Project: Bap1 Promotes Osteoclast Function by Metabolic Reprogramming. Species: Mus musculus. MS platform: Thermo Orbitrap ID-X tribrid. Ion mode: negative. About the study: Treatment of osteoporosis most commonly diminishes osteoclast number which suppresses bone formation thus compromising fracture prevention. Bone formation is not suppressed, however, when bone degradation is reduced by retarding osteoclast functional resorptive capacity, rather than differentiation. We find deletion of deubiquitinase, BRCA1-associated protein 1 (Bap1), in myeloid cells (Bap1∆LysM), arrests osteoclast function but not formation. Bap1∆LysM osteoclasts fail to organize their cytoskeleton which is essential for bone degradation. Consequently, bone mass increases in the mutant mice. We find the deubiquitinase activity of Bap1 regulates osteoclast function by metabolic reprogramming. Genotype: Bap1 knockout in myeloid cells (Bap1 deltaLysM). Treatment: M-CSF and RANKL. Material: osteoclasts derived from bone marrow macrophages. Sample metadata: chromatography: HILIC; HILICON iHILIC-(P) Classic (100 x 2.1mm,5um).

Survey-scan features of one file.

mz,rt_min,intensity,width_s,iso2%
87.004,0.44,2.0e3,36,-
113.989,0.44,1.6e3,32,-
211.098,0.44,1.3e3,25,-
91.030,0.47,2.1e4,17,-
117.929,0.47,1.0e4,23,-
85.030,0.47,8.6e3,40,-
113.061,0.47,5.2e3,36,-
133.041,0.47,2.3e3,38,-
396.865,0.47,1.7e3,27,-
154.026,0.47,1.5e3,32,-
176.895,0.47,1.4e3,23,-
95.050,0.47,1.3e3,29,-
184.061,0.47,1.3e3,31,-
275.935,0.50,3.6e3,34,-
101.036,0.50,2.3e3,38,-
138.987,0.50,2.3e3,36,-
215.056,0.50,2.1e3,36,-
77.970,0.50,1.5e3,36,-
99.020,0.53,1.8e4,12,-
258.921,0.53,1.4e4,36,-
232.925,0.53,5.6e3,34,-
298.914,0.53,3.2e3,21,-
277.931,0.53,2.4e3,34,-
115.921,0.53,1.9e3,32,-
217.108,0.53,1.8e3,32,-
184.098,0.53,1.5e3,34,-
159.103,0.53,1.3e3,25,-
225.113,0.53,1.3e3,17,-
289.130,0.53,1.2e3,31,-
148.061,0.53,1.2e3,25,-
83.025,0.56,3.6e4,13,-
272.883,0.56,2.6e4,34,-
154.947,0.56,2.5e4,13,-
276.932,0.56,1.6e4,36,-
336.899,0.56,1.3e4,27,-
198.954,0.56,1.0e4,38,-
235.954,0.56,8.4e3,34,-
116.927,0.56,5.2e3,13,-
208.935,0.56,4.5e3,34,-
299.202,0.56,4.3e3,12,-
